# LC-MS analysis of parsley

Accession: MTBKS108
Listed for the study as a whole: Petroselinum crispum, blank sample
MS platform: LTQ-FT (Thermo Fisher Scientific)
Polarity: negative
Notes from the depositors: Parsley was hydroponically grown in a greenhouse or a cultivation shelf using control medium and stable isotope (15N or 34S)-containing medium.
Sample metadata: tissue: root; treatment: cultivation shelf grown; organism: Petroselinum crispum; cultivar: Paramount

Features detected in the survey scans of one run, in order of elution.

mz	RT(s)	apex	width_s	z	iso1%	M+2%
575.271	2492	2.7e4	16	1	45	-
961.356	2492	2.2e4	12	1	47	-
643.260	2492	1.9e4	16	1	30	-
525.138	2492	1.8e4	12	1	31	33
979.331	2492	1.8e4	12	1	52	-
618.204	2492	1.7e4	14	1	28	-
933.268	2492	1.7e4	16	1	63	-
575.235	2494	2.6e4	14	1	32	-
513.161	2494	2.1e4	16	1	23	-
623.183	2494	1.6e4	18	1	32	39
843.220	2494	1.3e4	12	1	31	-
479.156	2498	5.9e4	18	1	23	-
353.051	2498	5.0e4	32	1	18	-
471.187	2498	4.3e4	19	1	22	-
761.230	2498	3.7e4	16	1	40	11
563.141	2498	3.6e4	21	1	28	-
753.261	2498	1.9e4	16	1	44	-
643.097	2499	2.4e4	23	1	32	-
549.125	2499	1.8e4	30	1	31	-
819.271	2499	1.4e4	33	1	46	-
775.267	2499	1.3e4	15	1	35	-
447.151	2502	6.4e4	19	1	20	-
705.204	2502	4.7e4	11	1	30	-
503.177	2503	4.0e4	15	1	21	9
423.130	2503	3.3e4	17	1	17	-
749.230	2505	3.3e4	13	1	38	-
699.250	2505	3.2e4	15	1	35	-
403.161	2505	1.8e4	21	-	-	-
585.146	2505	1.5e4	20	1	35	-
938.448	2505	1.4e4	13	1	43	-
1099.331	2507	4.8e4	22	1	56	20
585.182	2507	3.7e4	22	1	28	-
841.314	2507	3.2e4	15	1	50	12
459.187	2507	1.4e4	15	-	-	-
737.230	2509	2.0e4	22	1	35	-
877.371	2509	1.5e4	13	1	56	-
605.172	2512	1.9e4	18	1	33	-
373.187	2514	5.0e4	20	1	20	-
651.193	2514	3.2e4	18	1	35	-
634.271	2514	2.1e4	15	1	25	-
595.188	2514	1.8e4	16	1	21	-
546.155	2514	1.5e4	27	-	-	-
480.173	2514	1.3e4	22	-	-	-
549.183	2514	1.3e4	16	-	-	-
1015.368	2516	2.6e4	11	1	42	-
939.314	2516	2.5e4	15	1	58	23
953.366	2516	2.3e4	13	1	56	20
1199.406	2516	1.8e4	15	1	63	-
923.284	2516	1.7e4	13	1	56	-
889.335	2518	1.9e4	15	1	44	-
879.387	2518	1.6e4	16	1	48	-
515.141	2518	1.5e4	17	-	-	-
949.356	2518	1.5e4	13	-	-	-
399.130	2518	1.4e4	22	-	-	-
861.283	2518	1.4e4	15	1	46	-
545.151	2520	5.5e4	25	-	-	-
495.151	2520	2.8e4	19	1	23	-
613.214	2520	2.8e4	18	-	-	-
595.167	2522	7.1e4	17	1	29	8
741.355	2522	1.3e4	13	1	30	-
607.167	2523	2.1e4	17	-	-	-
500.178	2523	2.0e4	15	1	22	-
771.199	2525	1.6e4	14	-	-	-
625.307	2527	2.1e4	14	1	32	-
733.291	2529	2.3e4	12	1	28	-
583.224	2529	1.9e4	41	-	-	-
653.136	2529	1.6e4	14	1	31	-
665.220	2533	2.1e4	20	1	31	-
387.130	2533	1.7e4	14	1	23	-
841.205	2533	1.7e4	20	1	33	-
1117.378	2533	1.3e4	18	1	49	22
593.209	2535	5.2e4	24	1	24	-
589.120	2535	1.4e4	31	-	-	-
441.177	2535	1.3e4	16	-	-	-
479.213	2537	4.1e4	16	1	21	-
695.219	2537	3.3e4	24	1	33	-
501.161	2537	2.5e4	18	1	23	-
599.198	2537	1.4e4	20	1	45	-
641.209	2539	2.6e4	18	1	34	-
575.235	2539	2.1e4	12	1	27	-
593.281	2539	1.6e4	16	-	-	-
421.081	2541	2.9e4	22	1	19	-
585.182	2543	4.4e4	16	1	26	-
741.260	2543	1.3e4	14	1	32	-
727.245	2543	1.3e4	16	1	39	-
622.177	2545	1.8e4	20	1	31	-
331.082	2545	1.4e4	22	-	-	-
959.377	2547	5.6e4	12	1	52	20
528.230	2547	4.4e4	16	1	29	-
987.279	2547	3.1e4	14	1	53	16
955.346	2547	2.0e4	16	1	46	-
594.277	2547	1.9e4	16	1	30	-
501.211	2547	1.8e4	16	1	22	30
599.256	2547	1.3e4	14	1	44	-
1045.340	2549	1.9e4	16	1	41	36
509.130	2551	1.4e4	18	1	22	-
551.177	2553	3.9e4	18	1	24	-
683.219	2553	3.7e4	14	1	34	-
461.203	2553	3.2e4	33	1	19	-
482.287	2553	3.0e4	12	1	22	-
547.240	2553	1.6e4	16	-	-	-
851.356	2553	1.5e4	14	1	47	-
524.199	2553	1.4e4	33	-	-	-
795.199	2555	4.7e4	19	1	33	-
419.192	2555	1.7e4	10	-	-	-
893.272	2555	1.5e4	17	1	60	-
637.177	2557	2.5e4	23	1	33	-
591.266	2557	1.3e4	37	1	35	-
477.107	2559	4.4e4	25	-	-	-
421.208	2559	2.0e4	15	1	21	-
703.225	2559	1.7e4	33	-	-	-
847.325	2559	1.4e4	19	1	40	-
705.252	2561	2.3e4	15	1	38	-
547.204	2561	2.0e4	19	1	22	22
1111.316	2561	1.5e4	13	1	43	-
579.208	2563	1.9e4	17	1	42	-
535.182	2564	6.5e4	19	1	29	-
693.204	2566	5.3e4	17	1	32	-
431.175	2566	3.1e4	19	-	-	-
549.162	2566	2.7e4	15	1	26	-
729.261	2566	1.9e4	15	1	39	-
545.188	2566	1.6e4	15	1	19	-
975.300	2566	1.4e4	13	1	41	-
591.193	2568	7.2e4	23	1	26	5
905.310	2568	6.2e4	13	1	52	15
535.167	2568	2.4e4	17	1	22	-
579.136	2568	2.1e4	13	1	29	-
939.388	2568	1.3e4	17	-	-	-
489.162	2570	2.6e4	13	1	26	-
951.371	2570	1.8e4	13	1	68	-
1055.382	2570	1.3e4	9	-	-	-
1027.406	2572	2.6e4	15	1	65	-
849.284	2572	1.3e4	27	-	-	-
861.320	2574	3.3e4	16	1	56	-
614.168	2574	1.3e4	10	-	-	-
565.181	2576	4.2e4	18	1	35	11
341.124	2576	4.2e4	20	1	15	-
1209.377	2576	2.9e4	10	1	56	-
723.251	2576	2.2e4	20	1	44	-
1075.363	2576	1.8e4	14	1	74	37
1007.292	2576	1.5e4	20	-	-	-
619.170	2576	1.4e4	20	-	-	-
565.211	2576	1.3e4	18	1	27	-
945.342	2576	1.3e4	14	-	-	-
515.178	2578	5.4e4	16	1	33	-
653.209	2578	3.9e4	18	1	25	-
555.164	2578	3.9e4	23	1	34	34
1168.427	2578	2.4e4	14	1	64	25
514.187	2578	2.0e4	14	-	-	-
113.040	2578	1.8e4	18	-	-	-
765.298	2578	1.4e4	18	1	36	-
614.161	2578	1.3e4	24	-	-	-
561.183	2580	2.3e4	20	-	-	-
619.173	2580	2.1e4	14	1	51	-
682.184	2580	1.5e4	16	-	-	-
1135.375	2580	1.4e4	14	1	80	-
371.135	2582	4.9e4	16	1	19	-
614.179	2582	1.5e4	12	-	-	-
751.268	2582	1.3e4	14	2	66	-
622.207	2584	2.0e4	18	-	-	-
511.240	2586	7.3e4	12	-	-	-
1085.430	2586	1.3e4	8	-	-	-
357.119	2588	3.0e4	17	-	-	-
585.183	2588	2.0e4	19	1	32	-
643.225	2588	1.6e4	17	1	29	-
549.183	2590	1.7e4	13	-	-	-
593.151	2592	4.1e4	11	1	24	-
732.215	2592	3.1e4	13	1	36	-
599.162	2592	1.8e4	17	1	26	-
618.278	2594	2.5e4	27	1	36	-
583.225	2594	1.8e4	18	1	31	-
509.224	2596	4.5e4	18	-	-	-
741.225	2596	3.0e4	14	1	39	20
593.209	2596	2.7e4	18	1	23	59
695.219	2596	2.5e4	30	1	38	-
609.146	2596	2.4e4	18	1	28	-
775.245	2599	3.8e4	16	1	35	11
565.156	2599	1.8e4	29	1	28	-
645.167	2599	1.5e4	16	1	31	-
533.134	2601	3.3e4	19	1	24	-
495.208	2604	3.9e4	14	1	22	-
819.272	2604	2.1e4	17	1	42	-
571.219	2604	2.1e4	26	1	33	-
849.246	2604	1.9e4	19	1	57	-
689.245	2606	7.3e4	26	1	32	6
519.172	2606	6.2e4	17	1	21	-
473.167	2606	4.3e4	14	1	22	-
533.188	2606	3.4e4	17	1	22	-
589.214	2606	2.2e4	14	1	30	-
637.177	2606	1.7e4	14	1	39	-
683.183	2606	1.5e4	19	1	46	-
417.177	2606	1.3e4	36	-	-	-
1093.364	2608	3.5e4	12	1	45	14
595.225	2608	3.0e4	42	1	31	-
1315.382	2608	2.9e4	10	1	66	31
1061.302	2608	2.0e4	12	1	50	-
443.029	2608	1.9e4	21	-	-	-
371.135	2611	6.8e4	12	1	21	-
275.067	2611	6.0e4	10	-	-	-
573.183	2611	5.8e4	14	1	38	-
